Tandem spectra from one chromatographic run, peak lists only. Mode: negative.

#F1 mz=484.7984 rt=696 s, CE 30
dominant, > 50 % at m/z 102.9473 146.9380.

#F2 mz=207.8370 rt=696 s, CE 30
dominant, > 50 % at m/z 127.8704.

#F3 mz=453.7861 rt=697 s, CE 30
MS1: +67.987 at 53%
dominant, > 50 % at m/z 217.8587.

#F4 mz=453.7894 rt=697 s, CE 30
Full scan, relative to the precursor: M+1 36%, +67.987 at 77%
dominant, > 50 % at m/z 217.8607.
major, 15–50 % at m/z 173.8687.

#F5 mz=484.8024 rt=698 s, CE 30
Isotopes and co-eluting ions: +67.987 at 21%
dominant, > 50 % at m/z 146.9386.

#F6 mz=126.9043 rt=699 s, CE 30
dominant, > 50 % at m/z 126.9052.

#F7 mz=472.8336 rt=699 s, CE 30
dominant, > 50 % at m/z 102.9482 146.9384 190.9261.
major, 15–50 % at m/z 440.2508.

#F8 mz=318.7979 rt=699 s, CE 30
dominant, > 50 % at m/z 128.8770.

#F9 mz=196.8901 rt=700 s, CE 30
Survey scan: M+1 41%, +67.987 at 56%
dominant, > 50 % at m/z 152.8952.

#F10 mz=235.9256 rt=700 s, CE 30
dominant, > 50 % at m/z 102.9488.
major, 15–50 % at m/z 101.9390.

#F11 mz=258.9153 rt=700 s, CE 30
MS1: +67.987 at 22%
dominant, > 50 % at m/z 102.9487.

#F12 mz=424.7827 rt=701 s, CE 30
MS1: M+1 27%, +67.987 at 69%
dominant, > 50 % at m/z 300.9181.

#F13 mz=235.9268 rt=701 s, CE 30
dominant, > 50 % at m/z 101.9416 102.9477.
major, 15–50 % at m/z 165.4607.

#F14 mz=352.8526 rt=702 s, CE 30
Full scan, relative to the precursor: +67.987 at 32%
dominant, > 50 % at m/z 102.9489.

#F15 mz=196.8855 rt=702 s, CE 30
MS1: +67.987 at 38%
dominant, > 50 % at m/z 152.8956.
major, 15–50 % at m/z 140.6198.

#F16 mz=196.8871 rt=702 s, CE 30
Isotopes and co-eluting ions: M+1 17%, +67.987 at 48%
dominant, > 50 % at m/z 152.8951.

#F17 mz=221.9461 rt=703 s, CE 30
dominant, > 50 % at m/z 101.9411.

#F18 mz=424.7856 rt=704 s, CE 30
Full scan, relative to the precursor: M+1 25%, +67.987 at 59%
dominant, > 50 % at m/z 268.8487.

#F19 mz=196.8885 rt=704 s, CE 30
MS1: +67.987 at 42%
dominant, > 50 % at m/z 152.8933.

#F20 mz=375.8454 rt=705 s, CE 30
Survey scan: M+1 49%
dominant, > 50 % at m/z 173.8725.

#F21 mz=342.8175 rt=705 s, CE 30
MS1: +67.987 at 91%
dominant, > 50 % at m/z 152.8948.

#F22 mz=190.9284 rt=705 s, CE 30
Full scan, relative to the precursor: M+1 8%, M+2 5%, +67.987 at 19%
dominant, > 50 % at m/z 102.9479.
major, 15–50 % at m/z 100.9336.

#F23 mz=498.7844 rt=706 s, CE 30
dominant, > 50 % at m/z 146.9380.

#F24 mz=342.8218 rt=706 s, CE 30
dominant, > 50 % at m/z 152.9003.
major, 15–50 % at m/z 137.3545 214.7224.

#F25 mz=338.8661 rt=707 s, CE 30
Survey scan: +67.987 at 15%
dominant, > 50 % at m/z 102.9489 130.8903 146.9383.

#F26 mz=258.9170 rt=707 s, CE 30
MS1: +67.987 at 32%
dominant, > 50 % at m/z 102.9484.

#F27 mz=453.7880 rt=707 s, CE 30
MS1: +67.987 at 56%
dominant, > 50 % at m/z 173.8679 217.8610.

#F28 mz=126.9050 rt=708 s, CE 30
dominant, > 50 % at m/z 126.9047.

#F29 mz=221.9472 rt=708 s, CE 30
dominant, > 50 % at m/z 101.9401.

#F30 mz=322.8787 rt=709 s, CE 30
dominant, > 50 % at m/z 102.9479.

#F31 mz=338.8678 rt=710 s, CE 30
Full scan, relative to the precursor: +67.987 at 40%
dominant, > 50 % at m/z 130.8888.

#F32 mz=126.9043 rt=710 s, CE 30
dominant, > 50 % at m/z 126.9047.

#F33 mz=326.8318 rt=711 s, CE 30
dominant, > 50 % at m/z 136.9097.

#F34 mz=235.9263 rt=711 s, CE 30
dominant, > 50 % at m/z 102.9476.

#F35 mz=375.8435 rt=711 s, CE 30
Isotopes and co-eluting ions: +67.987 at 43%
dominant, > 50 % at m/z 154.9648 173.8706.
major, 15–50 % at m/z 317.8016.

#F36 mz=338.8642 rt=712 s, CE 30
dominant, > 50 % at m/z 102.9485 336.7429.

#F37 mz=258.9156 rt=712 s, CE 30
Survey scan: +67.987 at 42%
dominant, > 50 % at m/z 102.9486.

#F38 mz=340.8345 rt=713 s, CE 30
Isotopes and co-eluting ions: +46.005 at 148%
dominant, > 50 % at m/z 234.6469.

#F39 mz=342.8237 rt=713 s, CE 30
dominant, > 50 % at m/z 152.8942.

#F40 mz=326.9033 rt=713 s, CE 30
dominant, > 50 % at m/z 102.9478 136.9080.

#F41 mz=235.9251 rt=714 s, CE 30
dominant, > 50 % at m/z 101.9396.

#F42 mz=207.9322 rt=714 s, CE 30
dominant, > 50 % at m/z 101.9400.

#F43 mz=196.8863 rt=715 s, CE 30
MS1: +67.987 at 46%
dominant, > 50 % at m/z 152.8949.

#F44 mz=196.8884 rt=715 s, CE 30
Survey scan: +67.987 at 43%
dominant, > 50 % at m/z 152.8935.

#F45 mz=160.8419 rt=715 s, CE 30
dominant, > 50 % at m/z 135.3924.

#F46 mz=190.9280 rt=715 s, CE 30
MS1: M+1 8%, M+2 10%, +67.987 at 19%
dominant, > 50 % at m/z 102.9488.

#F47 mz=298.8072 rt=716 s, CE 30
dominant, > 50 % at m/z 126.9052.

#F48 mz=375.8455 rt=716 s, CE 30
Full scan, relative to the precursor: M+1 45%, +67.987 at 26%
dominant, > 50 % at m/z 173.8722.
major, 15–50 % at m/z 126.9899.

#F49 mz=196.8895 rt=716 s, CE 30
dominant, > 50 % at m/z 152.8936.

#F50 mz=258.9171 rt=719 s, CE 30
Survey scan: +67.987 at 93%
dominant, > 50 % at m/z 102.9486.

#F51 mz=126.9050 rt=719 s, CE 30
dominant, > 50 % at m/z 126.9045.

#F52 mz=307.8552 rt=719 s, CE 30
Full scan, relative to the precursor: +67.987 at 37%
dominant, > 50 % at m/z 129.8805 173.8703.

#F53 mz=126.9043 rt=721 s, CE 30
dominant, > 50 % at m/z 126.9040.

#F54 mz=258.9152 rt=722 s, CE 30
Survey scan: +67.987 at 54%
dominant, > 50 % at m/z 102.9483.

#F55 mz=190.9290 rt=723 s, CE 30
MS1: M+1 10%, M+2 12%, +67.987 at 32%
dominant, > 50 % at m/z 100.9323.

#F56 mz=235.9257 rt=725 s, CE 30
dominant, > 50 % at m/z 101.9410.

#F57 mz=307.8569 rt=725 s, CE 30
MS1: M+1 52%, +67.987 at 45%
dominant, > 50 % at m/z 129.8804.

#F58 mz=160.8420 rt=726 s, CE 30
dominant, > 50 % at m/z 143.8885.

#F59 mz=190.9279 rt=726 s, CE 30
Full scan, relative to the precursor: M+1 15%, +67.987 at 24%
dominant, > 50 % at m/z 102.9485.

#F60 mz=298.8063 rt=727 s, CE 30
dominant, > 50 % at m/z 126.9044.

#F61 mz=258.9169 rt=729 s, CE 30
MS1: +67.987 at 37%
dominant, > 50 % at m/z 102.9473.

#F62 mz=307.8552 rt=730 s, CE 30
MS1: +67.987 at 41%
dominant, > 50 % at m/z 129.8802.

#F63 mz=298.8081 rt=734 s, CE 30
dominant, > 50 % at m/z 126.9043.

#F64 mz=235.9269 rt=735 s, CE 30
dominant, > 50 % at m/z 101.9388 102.9472.

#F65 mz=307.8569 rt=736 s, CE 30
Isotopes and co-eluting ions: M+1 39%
dominant, > 50 % at m/z 101.9403 129.8794.

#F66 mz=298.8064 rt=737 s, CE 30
dominant, > 50 % at m/z 126.9040.

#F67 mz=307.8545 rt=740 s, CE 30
dominant, > 50 % at m/z 129.8807.

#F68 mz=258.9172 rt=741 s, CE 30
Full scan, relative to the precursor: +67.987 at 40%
dominant, > 50 % at m/z 102.9474.
major, 15–50 % at m/z 188.2390.

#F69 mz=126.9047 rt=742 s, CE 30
dominant, > 50 % at m/z 126.9046.

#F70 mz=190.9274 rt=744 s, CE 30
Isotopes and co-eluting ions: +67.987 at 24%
dominant, > 50 % at m/z 102.9478.

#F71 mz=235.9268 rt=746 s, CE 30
dominant, > 50 % at m/z 101.9399.

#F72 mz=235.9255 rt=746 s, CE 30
dominant, > 50 % at m/z 101.9397.

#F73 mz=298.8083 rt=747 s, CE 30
dominant, > 50 % at m/z 126.9050.

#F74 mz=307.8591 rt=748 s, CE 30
dominant, > 50 % at m/z 129.8802 214.2984.

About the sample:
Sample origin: Ipomoea batatas
Acquired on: Shimadzu LCMS-9030
Preparation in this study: Leaves ground in liquid nitrogen, extracted with 80% ice-cold methanol, sonicated, centrifuged, filtered (0.22 µm). Reversed-phase C18 UHPLC, Shimadzu LCMS-9030 qTOF, negative mode.
Method: reversed-phase C18, negative mode, Shimadzu LCMS-9030 qTOF
Strain: Atacama
Material: leaves
Extract: 80% methanol
Study: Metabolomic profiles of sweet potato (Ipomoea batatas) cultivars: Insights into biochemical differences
